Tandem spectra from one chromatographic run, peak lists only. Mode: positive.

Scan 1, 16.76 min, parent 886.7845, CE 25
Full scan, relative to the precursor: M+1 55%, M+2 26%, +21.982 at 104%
Peak: 184.073, Intensity: 1000

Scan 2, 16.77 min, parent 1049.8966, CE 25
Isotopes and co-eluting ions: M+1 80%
Peak: 86.097, Intensity: 40
Peak: 184.073, Intensity: 1000

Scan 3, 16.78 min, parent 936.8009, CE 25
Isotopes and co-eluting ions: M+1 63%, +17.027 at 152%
Peak: 81.070, Intensity: 625
Peak: 83.086, Intensity: 377
Peak: 93.917, Intensity: 260
Peak: 95.047, Intensity: 267
Peak: 95.086, Intensity: 782
Peak: 121.101, Intensity: 435
Peak: 154.159, Intensity: 332
Peak: 159.118, Intensity: 348
Peak: 184.073, Intensity: 584
Peak: 213.867, Intensity: 1000

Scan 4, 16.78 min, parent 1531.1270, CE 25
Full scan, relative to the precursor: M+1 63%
Peak: 102.128, Intensity: 1000
Peak: 575.501, Intensity: 53
Peak: 603.533, Intensity: 79

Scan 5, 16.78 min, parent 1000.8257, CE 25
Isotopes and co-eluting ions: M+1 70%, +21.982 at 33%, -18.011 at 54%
Peak: 184.073, Intensity: 1000
Peak: 185.076, Intensity: 258
Peak: 186.077, Intensity: 143

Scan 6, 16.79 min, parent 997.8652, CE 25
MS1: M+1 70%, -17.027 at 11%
Peak: 86.097, Intensity: 40
Peak: 184.073, Intensity: 1000

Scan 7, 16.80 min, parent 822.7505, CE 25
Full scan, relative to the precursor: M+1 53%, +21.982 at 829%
Peak: 81.070, Intensity: 42
Peak: 83.086, Intensity: 50
Peak: 95.086, Intensity: 48
Peak: 109.101, Intensity: 42
Peak: 184.073, Intensity: 1000
Peak: 292.300, Intensity: 44
Peak: 521.454, Intensity: 61
Peak: 522.456, Intensity: 83
Peak: 523.468, Intensity: 236
Peak: 549.485, Intensity: 165
Peak: 550.491, Intensity: 42
Peak: 551.496, Intensity: 92
Peak: 577.512, Intensity: 143
Peak: 605.542, Intensity: 51

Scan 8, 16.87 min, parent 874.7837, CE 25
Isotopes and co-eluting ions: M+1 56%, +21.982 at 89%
Peak: 184.073, Intensity: 1000
Peak: 301.806, Intensity: 556
Peak: 552.305, Intensity: 295
Peak: 575.501, Intensity: 507
Peak: 601.520, Intensity: 448

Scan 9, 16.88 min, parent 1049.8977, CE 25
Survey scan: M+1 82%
Peak: 86.097, Intensity: 41
Peak: 184.073, Intensity: 1000

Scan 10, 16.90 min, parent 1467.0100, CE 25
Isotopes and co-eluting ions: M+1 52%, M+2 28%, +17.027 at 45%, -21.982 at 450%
Peak: 81.070, Intensity: 48
Peak: 95.086, Intensity: 63
Peak: 256.958, Intensity: 112
Peak: 265.252, Intensity: 50
Peak: 274.968, Intensity: 1000
Peak: 275.972, Intensity: 44
Peak: 575.501, Intensity: 44
Peak: 576.506, Intensity: 42
Peak: 589.517, Intensity: 258
Peak: 590.521, Intensity: 239
Peak: 603.533, Intensity: 247
Peak: 604.536, Intensity: 233
Peak: 617.549, Intensity: 41
Peak: 618.554, Intensity: 40
Peak: 863.479, Intensity: 131
Peak: 864.481, Intensity: 146
Peak: 877.495, Intensity: 131
Peak: 878.497, Intensity: 150
Peak: 1467.007, Intensity: 94

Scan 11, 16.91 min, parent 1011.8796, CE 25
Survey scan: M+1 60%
Peak: 184.073, Intensity: 1000

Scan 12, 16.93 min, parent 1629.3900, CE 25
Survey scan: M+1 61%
Peak: 543.438, Intensity: 59
Peak: 549.487, Intensity: 42
Peak: 569.454, Intensity: 52
Peak: 571.469, Intensity: 58
Peak: 597.485, Intensity: 53
Peak: 799.677, Intensity: 191
Peak: 800.680, Intensity: 191
Peak: 825.692, Intensity: 1000
Peak: 826.695, Intensity: 969
Peak: 851.708, Intensity: 432
Peak: 852.711, Intensity: 437

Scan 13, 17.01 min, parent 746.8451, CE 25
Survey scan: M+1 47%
Peak: 184.073, Intensity: 293
Peak: 746.845, Intensity: 1000

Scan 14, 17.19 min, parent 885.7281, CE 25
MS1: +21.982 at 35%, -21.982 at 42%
Peak: 81.070, Intensity: 6
Peak: 83.086, Intensity: 6
Peak: 85.102, Intensity: 14
Peak: 95.086, Intensity: 7
Peak: 109.101, Intensity: 5
Peak: 184.073, Intensity: 5
Peak: 262.252, Intensity: 7
Peak: 264.268, Intensity: 11
Peak: 351.229, Intensity: 14
Peak: 535.507, Intensity: 13
Peak: 557.489, Intensity: 12
Peak: 587.500, Intensity: 6
Peak: 589.514, Intensity: 5
Peak: 631.508, Intensity: 16
Peak: 885.728, Intensity: 1000

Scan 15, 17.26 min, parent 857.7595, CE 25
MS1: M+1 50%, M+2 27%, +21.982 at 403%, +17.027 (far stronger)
Peak: 81.070, Intensity: 250
Peak: 83.086, Intensity: 212
Peak: 95.086, Intensity: 276
Peak: 97.101, Intensity: 190
Peak: 107.086, Intensity: 62
Peak: 109.101, Intensity: 171
Peak: 111.117, Intensity: 94
Peak: 121.101, Intensity: 189
Peak: 123.117, Intensity: 103
Peak: 135.117, Intensity: 177
Peak: 149.132, Intensity: 97
Peak: 237.221, Intensity: 99
Peak: 247.241, Intensity: 78
Peak: 265.252, Intensity: 174
Peak: 311.257, Intensity: 89
Peak: 339.289, Intensity: 179
Peak: 501.466, Intensity: 102
Peak: 529.496, Intensity: 63
Peak: 575.502, Intensity: 1000
Peak: 603.534, Intensity: 483
Peak: 839.748, Intensity: 69
Peak: 857.752, Intensity: 926

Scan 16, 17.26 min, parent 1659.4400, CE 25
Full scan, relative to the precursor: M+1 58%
Peak: 549.487, Intensity: 67
Peak: 571.468, Intensity: 118
Peak: 572.471, Intensity: 56
Peak: 597.485, Intensity: 40
Peak: 599.499, Intensity: 51
Peak: 827.708, Intensity: 658
Peak: 828.711, Intensity: 643
Peak: 853.723, Intensity: 961
Peak: 854.727, Intensity: 1000
Peak: 879.738, Intensity: 107
Peak: 880.742, Intensity: 120

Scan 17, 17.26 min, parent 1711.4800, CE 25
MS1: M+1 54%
Peak: 549.485, Intensity: 42
Peak: 571.468, Intensity: 49
Peak: 575.502, Intensity: 65
Peak: 597.484, Intensity: 123
Peak: 598.487, Intensity: 60
Peak: 625.516, Intensity: 53
Peak: 853.723, Intensity: 715
Peak: 854.727, Intensity: 711
Peak: 879.739, Intensity: 948
Peak: 880.742, Intensity: 1000

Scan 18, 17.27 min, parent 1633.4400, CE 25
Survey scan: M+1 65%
Peak: 523.471, Intensity: 40
Peak: 545.453, Intensity: 57
Peak: 549.488, Intensity: 54
Peak: 571.469, Intensity: 91
Peak: 572.472, Intensity: 49
Peak: 599.500, Intensity: 56
Peak: 801.692, Intensity: 168
Peak: 802.696, Intensity: 157
Peak: 827.708, Intensity: 1000
Peak: 828.711, Intensity: 971
Peak: 853.723, Intensity: 417
Peak: 854.727, Intensity: 481

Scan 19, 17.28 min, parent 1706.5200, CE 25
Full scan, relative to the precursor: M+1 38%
Peak: 81.070, Intensity: 62
Peak: 83.086, Intensity: 53
Peak: 95.086, Intensity: 84
Peak: 97.101, Intensity: 48
Peak: 109.101, Intensity: 58
Peak: 121.101, Intensity: 41
Peak: 135.117, Intensity: 52
Peak: 237.220, Intensity: 48
Peak: 265.252, Intensity: 96
Peak: 549.487, Intensity: 482
Peak: 550.490, Intensity: 233
Peak: 575.502, Intensity: 1000
Peak: 576.506, Intensity: 516
Peak: 577.518, Intensity: 233
Peak: 578.522, Intensity: 124
Peak: 601.518, Intensity: 75
Peak: 602.520, Intensity: 43
Peak: 603.534, Intensity: 507
Peak: 604.537, Intensity: 272

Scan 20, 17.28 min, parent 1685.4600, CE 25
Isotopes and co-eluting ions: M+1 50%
Peak: 549.487, Intensity: 54
Peak: 571.468, Intensity: 84
Peak: 572.472, Intensity: 42
Peak: 575.502, Intensity: 45
Peak: 597.484, Intensity: 79
Peak: 598.488, Intensity: 42
Peak: 827.708, Intensity: 200
Peak: 828.711, Intensity: 182
Peak: 853.723, Intensity: 963
Peak: 854.727, Intensity: 1000
Peak: 879.739, Intensity: 385
Peak: 880.742, Intensity: 418

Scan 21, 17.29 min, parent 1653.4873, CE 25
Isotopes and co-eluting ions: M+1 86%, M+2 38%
Peak: 81.070, Intensity: 40
Peak: 95.086, Intensity: 48
Peak: 265.252, Intensity: 46
Peak: 523.471, Intensity: 273
Peak: 549.487, Intensity: 1000
Peak: 551.503, Intensity: 97
Peak: 575.503, Intensity: 382
Peak: 577.518, Intensity: 480
Peak: 603.533, Intensity: 200

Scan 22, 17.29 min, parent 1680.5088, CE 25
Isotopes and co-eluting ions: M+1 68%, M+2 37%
Peak: 81.070, Intensity: 69
Peak: 83.086, Intensity: 63
Peak: 95.086, Intensity: 95
Peak: 97.101, Intensity: 65
Peak: 109.101, Intensity: 67
Peak: 121.101, Intensity: 48
Peak: 123.117, Intensity: 48
Peak: 135.117, Intensity: 52
Peak: 237.221, Intensity: 53
Peak: 265.252, Intensity: 93
Peak: 523.471, Intensity: 102
Peak: 524.476, Intensity: 50
Peak: 549.487, Intensity: 1000
Peak: 550.490, Intensity: 499
Peak: 551.502, Intensity: 47
Peak: 575.502, Intensity: 813
Peak: 576.505, Intensity: 441
Peak: 577.518, Intensity: 486
Peak: 578.522, Intensity: 259
Peak: 603.533, Intensity: 412
Peak: 604.537, Intensity: 228

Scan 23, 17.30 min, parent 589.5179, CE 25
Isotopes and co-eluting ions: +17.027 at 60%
Peak: 79.055, Intensity: 21
Peak: 81.070, Intensity: 171
Peak: 83.086, Intensity: 147
Peak: 85.101, Intensity: 28
Peak: 93.070, Intensity: 44
Peak: 95.086, Intensity: 217
Peak: 97.101, Intensity: 127
Peak: 107.086, Intensity: 43
Peak: 109.101, Intensity: 118
Peak: 111.117, Intensity: 67
Peak: 121.101, Intensity: 134
Peak: 123.117, Intensity: 60
Peak: 135.117, Intensity: 119
Peak: 137.132, Intensity: 38
Peak: 149.132, Intensity: 63
Peak: 151.148, Intensity: 25
Peak: 163.148, Intensity: 27
Peak: 233.226, Intensity: 30
Peak: 247.242, Intensity: 27
Peak: 251.236, Intensity: 70
Peak: 265.252, Intensity: 78
Peak: 589.512, Intensity: 1000

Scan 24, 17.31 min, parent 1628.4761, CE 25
Peak: 81.070, Intensity: 56
Peak: 83.086, Intensity: 52
Peak: 95.086, Intensity: 73
Peak: 97.101, Intensity: 45
Peak: 109.101, Intensity: 60
Peak: 211.205, Intensity: 41
Peak: 239.236, Intensity: 59
Peak: 265.251, Intensity: 49
Peak: 523.471, Intensity: 606
Peak: 524.475, Intensity: 302
Peak: 549.487, Intensity: 1000
Peak: 550.490, Intensity: 537
Peak: 551.502, Intensity: 319
Peak: 552.505, Intensity: 167
Peak: 575.502, Intensity: 170
Peak: 576.507, Intensity: 96
Peak: 577.518, Intensity: 522
Peak: 578.521, Intensity: 259
Peak: 603.530, Intensity: 62

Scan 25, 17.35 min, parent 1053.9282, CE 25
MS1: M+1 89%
Peak: 184.073, Intensity: 1000

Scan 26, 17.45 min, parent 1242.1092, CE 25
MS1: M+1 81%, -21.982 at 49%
Peak: 277.213, Intensity: 211
Peak: 619.542, Intensity: 90
Peak: 645.556, Intensity: 1000

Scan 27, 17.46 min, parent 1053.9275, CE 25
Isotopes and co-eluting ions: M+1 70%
Peak: 86.097, Intensity: 41
Peak: 184.073, Intensity: 1000

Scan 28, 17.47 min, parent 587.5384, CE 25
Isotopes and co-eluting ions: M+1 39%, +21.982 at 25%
Peak: 79.055, Intensity: 83
Peak: 81.070, Intensity: 546
Peak: 83.086, Intensity: 1000
Peak: 85.102, Intensity: 302
Peak: 93.070, Intensity: 137
Peak: 95.086, Intensity: 662
Peak: 97.101, Intensity: 992
Peak: 107.086, Intensity: 118
Peak: 109.101, Intensity: 401
Peak: 111.117, Intensity: 494
Peak: 121.101, Intensity: 234
Peak: 123.117, Intensity: 253
Peak: 125.132, Intensity: 147
Peak: 133.101, Intensity: 64
Peak: 135.117, Intensity: 178
Peak: 137.132, Intensity: 118
Peak: 149.132, Intensity: 115
Peak: 151.148, Intensity: 87
Peak: 161.132, Intensity: 63
Peak: 163.148, Intensity: 84
Peak: 245.227, Intensity: 60
Peak: 263.235, Intensity: 86

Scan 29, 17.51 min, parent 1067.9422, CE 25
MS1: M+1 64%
Peak: 86.097, Intensity: 41
Peak: 184.073, Intensity: 1000

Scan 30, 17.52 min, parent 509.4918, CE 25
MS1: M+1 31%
Peak: 81.070, Intensity: 128
Peak: 83.086, Intensity: 104
Peak: 85.102, Intensity: 1000
Peak: 95.086, Intensity: 207
Peak: 97.101, Intensity: 107
Peak: 99.117, Intensity: 148
Peak: 109.101, Intensity: 155
Peak: 111.117, Intensity: 59
Peak: 113.132, Intensity: 97
Peak: 123.117, Intensity: 94
Peak: 127.148, Intensity: 52
Peak: 137.133, Intensity: 58
Peak: 211.205, Intensity: 113
Peak: 509.485, Intensity: 714

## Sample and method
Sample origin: Homo sapiens
Acquired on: ABI Sciex 6600 TripleTOF
Study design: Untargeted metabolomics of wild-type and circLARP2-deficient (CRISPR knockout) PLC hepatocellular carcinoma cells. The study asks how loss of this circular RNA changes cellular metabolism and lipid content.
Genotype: circLARP2 knockout
Strain: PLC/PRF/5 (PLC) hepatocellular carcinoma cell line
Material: Cultured cells
Sample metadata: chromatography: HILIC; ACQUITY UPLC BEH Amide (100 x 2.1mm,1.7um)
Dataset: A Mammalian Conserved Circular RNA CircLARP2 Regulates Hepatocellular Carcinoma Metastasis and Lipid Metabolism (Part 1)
